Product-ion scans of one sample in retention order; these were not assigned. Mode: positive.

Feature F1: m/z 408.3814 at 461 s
- abundant (over 50%): 406.309
- less abundant (15 to 50%): 89.062 133.090 195.129 388.298
- low abundance (up to 15%): 85.104 90.066 151.101 177.116 389.295 391.355

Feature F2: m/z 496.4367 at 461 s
- abundant (over 50%): 89.062 133.090
- less abundant (15 to 50%): 85.104 177.117 283.184 479.408
- low abundance (up to 15%): 71.088 83.088 87.047 90.065 97.103 103.042 113.136 123.121 127.150 134.093 141.170 195.129 197.233 239.158 284.185 285.287 395.213 441.224 480.414 493.350 494.365 494.587

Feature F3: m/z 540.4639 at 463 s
- abundant (over 50%): 89.062 133.090
- less abundant (15 to 50%): 177.117 327.211 523.438
- low abundance (up to 15%): 71.088 85.104 99.120 111.121 113.136 127.152 134.093 141.167 197.231 221.144 239.156 283.184 328.216 329.317 524.441 537.386

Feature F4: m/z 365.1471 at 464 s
- abundant (over 50%): 365.149
- less abundant (15 to 50%): 89.062 151.102 363.312
- low abundance (up to 15%): 71.088 107.073 243.105 324.337 345.301 348.298 363.269

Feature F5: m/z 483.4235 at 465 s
- abundant (over 50%): 89.062 133.089
- less abundant (15 to 50%): 85.104 177.117 283.184
- low abundance (up to 15%): 71.088 90.066 134.092 151.101 183.216 195.129 239.155 284.186 465.393 469.348 481.362

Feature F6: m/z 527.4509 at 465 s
- abundant (over 50%): 89.062 133.090
- less abundant (15 to 50%): 177.117 327.211 525.374
- low abundance (up to 15%): 71.086 85.103 134.092 183.216 221.146 233.122 239.157 283.183 328.216 509.421 510.423

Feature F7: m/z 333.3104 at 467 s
- abundant (over 50%): 149.064
- less abundant (15 to 50%): 105.037
- low abundance (up to 15%): 150.068

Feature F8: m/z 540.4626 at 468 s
- abundant (over 50%): 89.062 133.090
- less abundant (15 to 50%): 85.104 177.116 327.211 523.437
- low abundance (up to 15%): 71.088 97.104 99.119 127.152 134.093 141.168 155.184 178.119 195.130 197.232 221.145 239.157 283.183 285.286 329.314 497.294 524.443 537.381 540.466

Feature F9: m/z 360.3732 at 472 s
- abundant (over 50%): 91.056 268.308 360.373
- less abundant (15 to 50%): 105.036 163.080
- low abundance (up to 15%): 164.084 269.312

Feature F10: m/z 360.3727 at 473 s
- abundant (over 50%): 91.056 268.308 360.373
- less abundant (15 to 50%): 105.037 163.079 269.310
- low abundance (up to 15%): 92.061

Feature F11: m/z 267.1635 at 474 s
- abundant (over 50%): 267.165
- less abundant (15 to 50%): 249.153
- low abundance (up to 15%): 109.104 245.078 265.150

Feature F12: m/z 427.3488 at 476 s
- abundant (over 50%): 427.350
- less abundant (15 to 50%): 381.327
- low abundance (up to 15%): 93.072 95.085 98.986 107.088 109.104 121.104 123.120 131.088 135.119 137.139 145.106 147.120 157.101 161.137 177.169 197.141 203.146 213.168 241.201 243.181 273.229 274.230 382.330 424.495 425.334 425.503

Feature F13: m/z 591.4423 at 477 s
- abundant (over 50%): 411.374 589.444
- less abundant (15 to 50%): 412.378
- low abundance (up to 15%): 133.089 289.260 317.181 591.450

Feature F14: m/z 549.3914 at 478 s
- abundant (over 50%): 549.391
- less abundant (15 to 50%): 546.421 547.375
- low abundance (up to 15%): 337.113 547.420

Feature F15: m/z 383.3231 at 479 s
- abundant (over 50%): 383.323
- low abundance (up to 15%): 121.103 245.079

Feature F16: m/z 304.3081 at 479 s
- abundant (over 50%): 304.309
- less abundant (15 to 50%): 80.052
- low abundance (up to 15%): 147.120 205.090

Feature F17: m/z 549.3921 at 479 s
- abundant (over 50%): 549.392
- less abundant (15 to 50%): 546.421
- low abundance (up to 15%): 337.114 545.421 547.375 547.413

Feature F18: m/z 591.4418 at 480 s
- abundant (over 50%): 411.374 589.445
- less abundant (15 to 50%): 412.378
- low abundance (up to 15%): 317.180 591.449

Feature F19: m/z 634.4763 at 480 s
- abundant (over 50%): 634.475
- less abundant (15 to 50%): 631.437
- low abundance (up to 15%): 89.062 121.069 133.089 165.094 177.117 289.260 290.265 333.176 333.287 334.294 335.230 447.272 615.466 632.344 632.441

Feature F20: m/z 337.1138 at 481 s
- abundant (over 50%): 337.114
- less abundant (15 to 50%): 335.192
- low abundance (up to 15%): 319.240

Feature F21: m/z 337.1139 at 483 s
- abundant (over 50%): 337.114
- low abundance (up to 15%): 319.232 335.191

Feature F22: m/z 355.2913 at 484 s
- abundant (over 50%): 355.291
- low abundance (up to 15%): 109.104 353.279

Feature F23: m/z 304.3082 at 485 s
- abundant (over 50%): 304.308
- low abundance (up to 15%): 80.051

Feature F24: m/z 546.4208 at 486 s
- abundant (over 50%): 546.420
- low abundance (up to 15%): 121.068 337.114 543.347 543.379 543.411

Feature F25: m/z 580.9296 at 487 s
- abundant (over 50%): 117.093 175.137 579.404
- less abundant (15 to 50%): 89.063 133.090 157.128 186.128 233.180 267.162 313.205 331.219 389.262 447.304 505.347 563.388 577.413 578.402 579.322
- low abundance (up to 15%): 87.044 115.077 125.101 157.108 176.141 195.105 255.168 265.146 291.222 371.245

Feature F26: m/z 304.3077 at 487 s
- abundant (over 50%): 304.308
- less abundant (15 to 50%): 80.052

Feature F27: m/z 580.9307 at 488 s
- abundant (over 50%): 117.094 175.138 579.404
- less abundant (15 to 50%): 103.078 115.077 167.112 233.181 255.164 267.164 313.205 331.218 337.115 371.248 389.261 447.303 505.349 563.395 577.416 578.392 578.417
- low abundance (up to 15%): 87.047 99.082 108.089 111.083 133.088 149.101 151.117 157.126

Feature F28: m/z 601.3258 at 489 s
- abundant (over 50%): 601.326
- less abundant (15 to 50%): 315.105
- low abundance (up to 15%): 177.033 179.072 259.040 316.109 427.198 443.192 445.208 471.188 472.191 499.255 500.260 501.269 502.275 527.251 528.254 545.263 546.265 599.429

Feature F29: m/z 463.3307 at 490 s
- abundant (over 50%): 461.334 463.331
- low abundance (up to 15%): 149.135 460.334

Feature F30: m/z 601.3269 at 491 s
- abundant (over 50%): 601.327
- less abundant (15 to 50%): 179.072 259.041 315.105 527.252 545.263
- low abundance (up to 15%): 177.033 260.044 316.108 427.197 443.191 445.206 471.189 472.189 499.257 500.259 501.272 528.255 546.266 599.429

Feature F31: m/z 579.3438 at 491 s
- abundant (over 50%): 263.002
- less abundant (15 to 50%): 180.994 235.006 244.991
- low abundance (up to 15%): 152.998 162.984 199.005 216.995 219.011 237.058 264.005 319.066 375.129 393.141 449.206 577.420

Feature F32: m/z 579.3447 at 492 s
- abundant (over 50%): 263.001
- less abundant (15 to 50%): 180.994 235.006 244.990
- low abundance (up to 15%): 152.999 162.983 199.005 216.995 219.010 237.058 264.005 291.071 319.065 375.130 393.140 449.203

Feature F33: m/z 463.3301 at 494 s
- abundant (over 50%): 461.335 463.330
- low abundance (up to 15%): 83.088 93.070 107.087 109.104 123.123 133.104 161.138 165.095 199.032 203.147 205.127 427.372 446.334 448.347 449.313 460.312

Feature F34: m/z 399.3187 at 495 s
- abundant (over 50%): 399.319
- less abundant (15 to 50%): 397.304
- low abundance (up to 15%): 147.122 159.120

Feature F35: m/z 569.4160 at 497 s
- abundant (over 50%): 569.415
- low abundance (up to 15%): 81.072 89.061 129.021 131.072 133.086 143.036 151.079 151.113 153.097 167.112 177.118 189.043 209.117 226.954 261.134 269.141 507.362 566.411 567.396

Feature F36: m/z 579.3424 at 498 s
- abundant (over 50%): 577.422
- less abundant (15 to 50%): 180.993 263.000 576.396
- low abundance (up to 15%): 187.138 216.996 235.005 237.061 244.991 267.161 337.111 338.114 384.217 575.896 576.892 577.321

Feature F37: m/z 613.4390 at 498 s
- abundant (over 50%): 613.439
- less abundant (15 to 50%): 317.180
- low abundance (up to 15%): 117.094 133.090 155.074 167.111 175.138 179.072 180.994 183.106 195.106 199.005 233.180 237.061 259.041 269.143 275.035 277.184 315.103 318.182 331.101 351.148 389.174 389.256 447.303 561.255 610.438 611.425

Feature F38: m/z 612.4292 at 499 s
- abundant (over 50%): 612.430
- low abundance (up to 15%): 81.033 89.062 117.093 133.089 157.106 175.138 180.995 195.107 215.132 233.182 265.127 269.142 313.209 315.104 317.181 318.185 331.220 389.179 389.262 447.302 505.352 563.398 609.422 609.922 610.348 610.432 610.472

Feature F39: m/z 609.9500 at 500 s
- abundant (over 50%): 117.093 175.137 215.132 607.433
- less abundant (15 to 50%): 133.087 180.993 233.181 313.202 317.180 389.259 447.305 505.345 608.432
- low abundance (up to 15%): 121.104 157.108 167.115 177.111 186.129 195.105 197.118 259.162 267.163 291.225 303.189 371.254 391.242 409.137 563.385

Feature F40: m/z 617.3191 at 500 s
- abundant (over 50%): 617.321
- less abundant (15 to 50%): 269.141 315.104 317.180 540.019 614.443 615.446
- low abundance (up to 15%): 177.032 179.072 259.040 270.146 275.035 316.108 318.181 331.100 333.113 389.179 393.977 415.981 475.996 478.001 487.184 515.250 543.246 558.029 561.256 613.442 613.934

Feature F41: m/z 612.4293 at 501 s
- abundant (over 50%): 612.429
- low abundance (up to 15%): 117.094 157.106 167.111 175.135 180.994 183.103 209.062 215.133 259.040 269.143 313.204 315.109 315.165 317.180 331.218 371.249 389.177 389.261 447.301 505.345 561.257 563.387 609.343 609.429 609.932 610.362 610.431

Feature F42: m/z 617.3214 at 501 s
- abundant (over 50%): 617.321
- less abundant (15 to 50%): 269.141 315.104 317.179 540.017 614.441 615.441
- low abundance (up to 15%): 167.070 177.033 179.072 259.041 275.035 316.106 318.184 319.194 331.100 333.119 389.177 393.980 413.985 455.996 476.006 477.999 543.246 558.029 561.256 613.433 613.937

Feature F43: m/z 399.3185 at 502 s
- abundant (over 50%): 399.317
- less abundant (15 to 50%): 397.300
- low abundance (up to 15%): 93.072 95.086 109.106 121.105 123.119 133.104 135.119 137.058 159.118 161.138 163.079 397.339

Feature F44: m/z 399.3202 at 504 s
- abundant (over 50%): 399.318
- low abundance (up to 15%): 107.088 397.305

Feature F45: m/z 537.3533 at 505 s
- abundant (over 50%): 283.271 535.356 537.353
- less abundant (15 to 50%): 209.084 393.235 477.345 493.341 494.341 534.362 534.398 535.281
- low abundance (up to 15%): 123.118 127.113 133.089 187.138 211.101 227.131 235.132 284.268 327.261 329.098 335.224 337.113 371.250 391.216 475.331 478.353 495.356

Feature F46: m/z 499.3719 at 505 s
- abundant (over 50%): 499.373
- less abundant (15 to 50%): 497.388
- low abundance (up to 15%): 95.087 213.120 478.352 496.362 496.586 497.286

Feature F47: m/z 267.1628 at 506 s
- abundant (over 50%): 267.162
- less abundant (15 to 50%): 249.151
- low abundance (up to 15%): 250.154 265.146

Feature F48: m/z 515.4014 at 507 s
- abundant (over 50%): 515.403
- less abundant (15 to 50%): 513.370
- low abundance (up to 15%): 109.105 125.062 127.114 189.117 321.250 322.248 327.260 475.331 476.329 477.342 495.357 496.352 512.354

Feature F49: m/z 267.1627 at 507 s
- abundant (over 50%): 267.162
- less abundant (15 to 50%): 249.152
- low abundance (up to 15%): 265.148

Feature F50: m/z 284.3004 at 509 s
- abundant (over 50%): 284.301
- less abundant (15 to 50%): 88.078
- low abundance (up to 15%): 102.091 125.099 158.157

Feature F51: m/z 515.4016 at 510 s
- abundant (over 50%): 515.402
- less abundant (15 to 50%): 513.370
- low abundance (up to 15%): 89.062 95.085 125.096 153.093 189.113 207.106 213.120 227.128 245.141 313.281 475.335 477.347 483.384 495.356 496.359 497.368 512.374 512.419

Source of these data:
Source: Homo sapiens
Mass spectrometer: impact
Run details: material: Stool; method: C18 RP-UHPLC, positive mode, Bruker Maxis Impact
Data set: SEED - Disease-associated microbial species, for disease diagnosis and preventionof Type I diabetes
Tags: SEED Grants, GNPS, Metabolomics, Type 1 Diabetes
